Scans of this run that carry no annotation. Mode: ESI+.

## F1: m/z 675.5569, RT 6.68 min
**High** 184.074
**Mid** 104.110 117.023 161.136 185.082 308.174 390.984 616.166 649.562 673.511

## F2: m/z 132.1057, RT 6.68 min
**High** 86.097 132.105
**Mid** 87.917 113.962

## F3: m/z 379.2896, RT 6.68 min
**High** 287.243 288.246
**Mid** 157.105 179.102 186.192 237.058 269.223 270.228 341.085 348.250

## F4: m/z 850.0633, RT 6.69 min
**High** 184.074 554.014 808.003 830.682 840.132 846.647
**Mid** 103.096 265.122 675.975 716.598

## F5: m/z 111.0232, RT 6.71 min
**High** 88.010 97.032 98.009 100.017 106.022

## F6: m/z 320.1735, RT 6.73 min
**High** 104.105 184.072 239.997 240.098 254.962 256.025 272.992 274.035 308.668 314.037

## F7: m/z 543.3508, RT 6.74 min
**High** 104.110 487.282
**Mid** 105.113 184.076 296.958 341.307 488.273 506.364 543.344
**Low** 356.222

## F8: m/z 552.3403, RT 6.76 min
**High** 184.072 506.368 507.378 524.370 550.382
**Mid** 166.068 181.023 326.028 524.258 550.426

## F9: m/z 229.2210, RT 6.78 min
**High** 81.073 89.055 97.064 104.074 111.113 117.088 123.125 142.993 159.135 172.085

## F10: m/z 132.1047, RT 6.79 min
**High** 86.100 132.104
**Mid** 87.103 111.019 114.956 115.975 116.971 117.960 120.009

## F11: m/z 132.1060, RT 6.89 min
**High** 86.098 132.105
**Mid** 112.965
**Low** 99.510

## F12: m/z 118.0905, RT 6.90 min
**High** 90.510 118.088
**Mid** 111.966

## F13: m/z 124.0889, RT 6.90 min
**High** 124.088
**Mid** 123.085 123.967

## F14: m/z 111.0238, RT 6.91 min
**High** 88.007 96.995 97.014 100.016 103.870 109.019
**Mid** 101.037

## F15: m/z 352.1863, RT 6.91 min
**High** 184.073 185.018 189.011 251.086 264.263 265.276 311.154 313.142 327.162 329.166

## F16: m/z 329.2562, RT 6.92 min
**High** 95.088 109.101 146.101 167.109 175.151 197.137 229.204 239.237 259.172 311.242

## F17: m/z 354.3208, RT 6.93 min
**High** 129.054 145.106 198.886 209.902 223.190 313.147 329.153 331.163 332.147 352.231

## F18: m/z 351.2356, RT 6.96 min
**High** 184.072 264.270 351.235
**Mid** 191.152 217.039 218.025 237.221 239.238 262.256 308.154

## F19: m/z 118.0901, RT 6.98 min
**High** 99.509 108.519 118.087

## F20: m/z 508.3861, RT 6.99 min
**High** 508.381
**Mid** 86.098 104.110 181.034 184.075 334.183 458.126 492.463 494.027 506.304

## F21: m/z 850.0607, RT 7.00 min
**High** 807.985 809.006 828.476 840.410
**Mid** 184.079 212.072 277.086 471.962 552.481 846.549

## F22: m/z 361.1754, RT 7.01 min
**High** 170.997 189.005 203.024 211.036 213.022 225.045 229.039 235.026 265.077 359.169

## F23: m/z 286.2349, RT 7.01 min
**High** 157.100 175.149 255.211
**Mid** 81.072 131.087 157.078 171.123 215.889 230.902 256.213

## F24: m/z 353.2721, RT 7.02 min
**High** 184.074 264.273 331.293 332.314
**Mid** 95.017 99.114 202.038 219.206 234.182 275.105

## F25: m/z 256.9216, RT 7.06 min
**High** 103.041 121.099 221.120 222.126 233.904 235.914 253.902
**Mid** 167.139 192.875 251.908

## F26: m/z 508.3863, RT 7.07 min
**High** 240.098 508.381
**Mid** 125.003 138.056 184.072 208.980 231.215 252.958 370.356 506.320

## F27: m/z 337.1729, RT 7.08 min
**High** 337.168
**Mid** 156.982 165.023 185.017 185.053 189.013 204.982 211.033 223.076 335.151

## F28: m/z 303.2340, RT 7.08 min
**High** 133.101 141.075 175.007 203.181 237.215 238.880 243.889 262.899 274.023 280.913

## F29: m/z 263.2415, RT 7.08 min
**High** 81.072 135.116 148.118 205.195 213.031 235.905 245.139 245.222
**Mid** 244.240 244.979

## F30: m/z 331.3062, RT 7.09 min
**High** 95.050 96.087 108.093 141.056 168.979 177.130 195.923 202.128 203.144 223.175

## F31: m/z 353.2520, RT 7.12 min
**High** 81.073 111.121 184.076 185.080 257.221 264.270 308.128 331.302
**Mid** 266.275 335.110

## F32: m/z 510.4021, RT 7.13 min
**High** 86.100 104.107 184.075 285.911 295.113 366.898 464.176 508.382
**Mid** 317.118 457.685

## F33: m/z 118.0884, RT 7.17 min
**High** 99.067 118.087

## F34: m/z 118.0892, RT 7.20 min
**High** 118.088
**Mid** 107.022

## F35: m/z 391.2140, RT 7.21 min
**High** 251.047
**Mid** 85.099 156.019 233.039 234.919 249.987 252.053 263.180 372.902 375.820

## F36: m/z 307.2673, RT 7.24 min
**High** 95.089 123.119 135.120 151.157 165.132 181.132 187.154 195.134 223.172 305.251

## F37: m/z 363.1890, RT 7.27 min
**High** 119.959 179.036 183.044 203.030 207.072 211.028 213.045 225.043 229.013 361.167

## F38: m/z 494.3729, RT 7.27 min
**High** 322.349 340.355 452.290 476.347
**Mid** 184.075 323.351 324.378 419.242 421.326 467.150

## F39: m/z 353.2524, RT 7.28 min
**High** 184.073 185.077 262.253
**Mid** 95.087 132.091 136.072 264.277 310.132 331.295 342.296

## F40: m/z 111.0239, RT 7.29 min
**High** 88.008 88.027 90.022 97.013 97.955 99.948 100.016 109.018
**Mid** 100.960 109.080

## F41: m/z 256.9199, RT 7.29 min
**High** 115.966 193.122 233.899 235.894 251.918
**Mid** 111.060 190.990 215.903 234.901 237.216

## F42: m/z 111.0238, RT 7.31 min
**High** 84.004 88.005 88.027 91.013 97.011 97.961 100.012 101.009 109.019
**Mid** 107.005

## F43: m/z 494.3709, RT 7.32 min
**High** 151.012 176.981 322.347 415.283 431.748 436.253 453.318 455.333 459.335 479.325

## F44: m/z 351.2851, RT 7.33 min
**High** 184.074 262.255
**Mid** 137.129 160.050 220.989 236.243 256.262 263.258 309.198 333.322

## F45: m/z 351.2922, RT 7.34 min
**High** 184.076 185.075 262.253 264.265
**Mid** 217.112 223.117 256.267 263.258 327.028 334.210

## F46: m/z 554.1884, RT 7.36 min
**High** 184.072 223.065 285.009 299.061 355.068 371.099 372.109 552.434
**Mid** 435.668 445.136

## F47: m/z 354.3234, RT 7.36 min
**High** 184.083 237.092 264.264 315.819 331.301 354.323
**Mid** 93.040 313.303 317.178 335.107

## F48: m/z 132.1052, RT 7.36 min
**High** 86.098 99.514 132.103
**Mid** 90.506 109.520
**Low** 89.140 109.674 111.124

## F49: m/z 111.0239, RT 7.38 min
**High** 98.015 100.016 105.015
**Mid** 92.958

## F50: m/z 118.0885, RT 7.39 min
**High** 118.088
**Mid** 76.933

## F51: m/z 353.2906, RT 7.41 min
**High** 184.074 185.076 262.254 331.302
**Mid** 175.014 217.059 234.913 280.218 285.259 351.136

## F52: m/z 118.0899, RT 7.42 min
**High** 118.086
**Mid** 112.969 115.968

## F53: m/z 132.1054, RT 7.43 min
**High** 86.097 87.099 109.023 111.026 112.967 115.963 120.015
**Mid** 113.966 118.965

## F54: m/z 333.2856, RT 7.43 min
**High** 333.281
**Mid** 109.100 191.177 219.213 263.193 263.218 269.229 274.930 314.294 331.303

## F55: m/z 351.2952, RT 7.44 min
**High** 184.072 262.250
**Mid** 93.044 177.106 184.031 222.142 263.253 265.264 291.200 305.130

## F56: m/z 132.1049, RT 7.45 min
**High** 86.097 110.020 112.022 132.104
**Mid** 86.895 111.021 115.965

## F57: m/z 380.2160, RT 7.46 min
**High** 175.009 181.049 184.073 189.005 199.025 252.072 339.175 341.185 357.199 359.192

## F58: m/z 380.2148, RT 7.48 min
**High** 189.004 203.025 339.183 340.189 341.176 357.190 358.185 359.184
**Mid** 199.034 201.023

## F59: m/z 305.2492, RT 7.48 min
**High** 137.075 240.870 245.872 281.910 285.280 300.893
**Mid** 250.914 266.756 303.110

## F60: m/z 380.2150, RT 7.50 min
**High** 185.012 189.002 339.178 357.194 359.188
**Mid** 165.017 191.005 195.069 340.185 358.196

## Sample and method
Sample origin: Homo sapiens
Instrument: maXis
Study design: Cultures of human cells and their media were analysed by LC-MS on a maXis instrument.
Preparation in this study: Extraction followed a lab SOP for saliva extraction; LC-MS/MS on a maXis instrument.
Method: maXis
Material: cell culture
Title: Human cell cultures
MassIVE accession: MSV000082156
